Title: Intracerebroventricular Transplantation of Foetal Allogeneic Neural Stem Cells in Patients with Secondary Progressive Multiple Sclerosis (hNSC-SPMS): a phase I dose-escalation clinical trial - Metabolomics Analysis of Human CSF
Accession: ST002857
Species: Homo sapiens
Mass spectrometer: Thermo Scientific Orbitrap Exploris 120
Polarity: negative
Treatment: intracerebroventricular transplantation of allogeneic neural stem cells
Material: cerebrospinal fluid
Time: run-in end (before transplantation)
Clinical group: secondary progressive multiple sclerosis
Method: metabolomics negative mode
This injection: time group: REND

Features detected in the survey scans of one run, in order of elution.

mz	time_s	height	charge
696.9323	44	3.5e5	-
544.9634	44	3.1e5	-
746.9276	44	2.6e5	-
654.8931	44	2.6e5	-
812.8985	44	2.4e5	-
634.8966	44	2.4e5	-
679.9480	44	2.4e5	-
678.8823	44	1.9e5	-
606.9285	44	1.8e5	-
639.9155	44	1.7e5	-
346.9738	44	1.6e5	-
400.9820	44	1.6e5	-
924.8914	44	1.6e5	-
625.9402	44	1.5e5	-
346.0189	44	1.2e6	-
720.9504	44	1.1e6	-
360.9895	44	8.5e5	-
744.9116	44	7.5e5	-
524.9675	44	7.4e5	-
548.9570	44	6.6e5	-
495.9463	44	4.3e5	-
577.9207	44	4.1e5	-
475.9504	44	3.4e5	-
686.8699	44	3.3e5	-
487.9308	44	3.2e5	-
659.9245	44	3.1e5	-
658.9757	44	2.6e5	-
672.4349	44	2.6e5	-
596.9367	44	2.4e5	-
342.9975	44	2.2e5	-
127.0378	44	1.9e5	-
569.9339	44	9.5e5	-
536.9480	44	8.3e5	-
662.9086	44	8.2e5	-
630.9319	44	7.5e5	-
528.9323	44	5.9e5	-
630.9596	44	4.6e5	-
614.9292	44	4.1e5	-
601.9109	44	3.9e5	-
656.9106	44	3.5e5	-
667.9396	44	3.5e5	-
660.4542	44	3.4e5	2
573.9556	44	3.1e5	-
717.9067	44	2.6e5	-
736.9244	44	2.6e5	-
248.9855	44	2.5e5	-
789.8782	44	2.0e5	-
576.9519	44	1.9e5	-
894.9013	44	1.9e5	-
558.9611	44	4.9e5	-
466.9539	44	4.7e5	-
384.9507	44	4.6e5	-
652.9442	44	4.1e5	-
507.9269	44	3.2e5	-
120.0316	44	2.9e5	-
870.9402	44	2.5e5	-
560.9091	44	2.1e5	-
570.4356	44	2.1e5	-
748.8768	44	1.8e5	-
556.9442	45	1.4e6	-
577.9494	45	1.1e6	-
589.9303	45	8.8e5	-
164.9781	45	6.1e5	-
247.9845	45	5.4e5	-
329.9878	45	5.3e5	-
502.9361	45	3.7e5	-
572.9181	45	3.0e5	-
788.9375	45	2.7e5	-
347.0199	45	2.5e5	-
615.9082	45	2.5e5	-
597.9172	45	2.3e5	-
730.8950	45	2.2e5	-
811.8890	45	2.2e5	-
524.9387	45	2.1e5	-
512.9867	45	2.0e5	-
671.9049	45	1.9e5	-
604.9350	45	1.8e5	-
435.9519	45	1.7e5	-
729.9464	45	1.5e5	-
622.9160	45	1.4e6	1
91.0221	45	1.2e6	-
504.9711	45	7.7e5	-
671.9332	45	7.7e5	-
142.9962	45	5.8e5	-
483.9658	45	5.4e5	-
646.8774	45	5.1e5	-
579.9665	45	4.4e5	-
509.9437	45	3.7e5	-
553.9882	45	3.5e5	-
738.9134	45	3.3e5	-
693.4401	45	3.3e5	-
565.9400	45	3.2e5	-
736.8958	45	3.1e5	-
529.9398	45	3.0e5	-
904.8675	45	3.0e5	-
655.9589	45	2.9e5	-
138.9989	45	2.9e5	-
626.9666	45	2.4e5	-
517.4532	45	2.4e5	-
635.9043	45	2.3e5	-
536.9193	45	2.2e5	-
220.9446	45	2.2e5	-
720.8931	45	2.1e5	-
494.9950	45	2.1e5	-
826.8578	45	1.8e5	-
537.4498	45	1.6e5	-
548.9288	45	6.4e5	-
642.9122	45	6.1e5	-
585.9364	45	3.4e5	1
768.8727	45	3.4e5	-
850.8759	45	3.3e5	-
302.9477	45	2.7e5	-
631.4333	45	2.6e5	-
720.9214	45	2.1e5	-
932.8783	45	1.9e5	-
529.4339	45	1.5e5	-
802.9536	45	8.9e5	1
100.9856	45	8.9e5	-
540.9130	45	7.9e5	-
426.9613	45	7.0e5	-
663.9178	45	6.3e5	-
611.9429	45	4.4e5	-
100.0097	45	4.1e5	-
619.4528	45	4.1e5	-
679.9200	45	3.6e5	-
606.9419	45	3.4e5	-
676.9056	45	3.1e5	-
777.8974	45	3.0e5	-
578.4512	45	2.8e5	-
650.8990	45	2.5e5	-
713.4364	45	2.5e5	-
760.8853	45	2.4e5	-
722.4616	45	2.3e5	-
834.8444	45	2.3e5	-
725.4166	45	2.2e5	-
593.8952	45	2.1e5	-
183.0137	45	1.7e5	-
844.8797	45	1.7e5	-
534.9878	45	1.5e5	-
182.9887	46	1.0e6	-
728.8803	46	6.2e5	-
683.9137	46	5.2e5	-
675.8979	46	4.3e5	-
806.9188	46	4.2e5	-
510.0252	46	4.2e5	-
654.9212	46	4.1e5	-
798.9031	46	3.6e5	-
558.4550	46	3.5e5	-
603.9278	46	3.1e5	-
712.9061	46	2.8e5	-
544.9349	46	2.6e5	-
687.8782	46	2.2e5	-
144.9755	46	1.9e5	-
912.8826	46	1.9e5	-
781.8618	46	1.6e5	-
594.9035	46	1.6e5	-
765.8898	46	1.5e5	-
845.9670	46	1.5e5	-
592.0283	46	1.5e5	-
936.9128	46	1.4e5	-
810.8834	46	6.6e5	-
892.8865	46	6.2e5	-
681.4596	46	4.2e5	-
778.9344	46	3.5e5	-
570.9418	46	3.5e5	-
772.9064	46	3.1e5	-
802.8964	46	2.6e5	-
553.9597	46	2.6e5	-
770.8897	46	2.5e5	-
618.9228	46	2.5e5	-
683.8852	46	2.2e5	-
869.9292	46	2.2e5	-
755.9532	46	2.0e5	-
638.8902	46	1.8e5	-
610.9354	46	8.7e5	-
640.4580	46	4.1e5	2
664.9256	46	4.0e5	-
787.9278	46	3.8e5	-
726.9323	46	3.4e5	-
851.8840	46	3.0e5	-
701.4560	46	2.8e5	-
820.9161	46	2.5e5	-
769.8807	46	2.3e5	-
630.9033	46	2.2e5	-
818.9269	46	2.2e5	-
587.9800	46	1.7e5	-
93.0207	46	1.5e5	-
589.9017	46	1.5e5	-
651.9371	47	1.1e6	-
557.9535	47	1.1e6	-
712.9347	47	6.6e5	-
562.9257	47	3.4e5	-
278.9865	47	3.3e5	-
638.9191	47	3.0e5	-
697.9114	47	2.8e5	-
729.8864	47	2.7e5	-
732.9018	47	2.1e5	-
709.8919	47	1.9e5	-
440.9980	47	1.8e5	-
678.8825	47	1.7e5	-
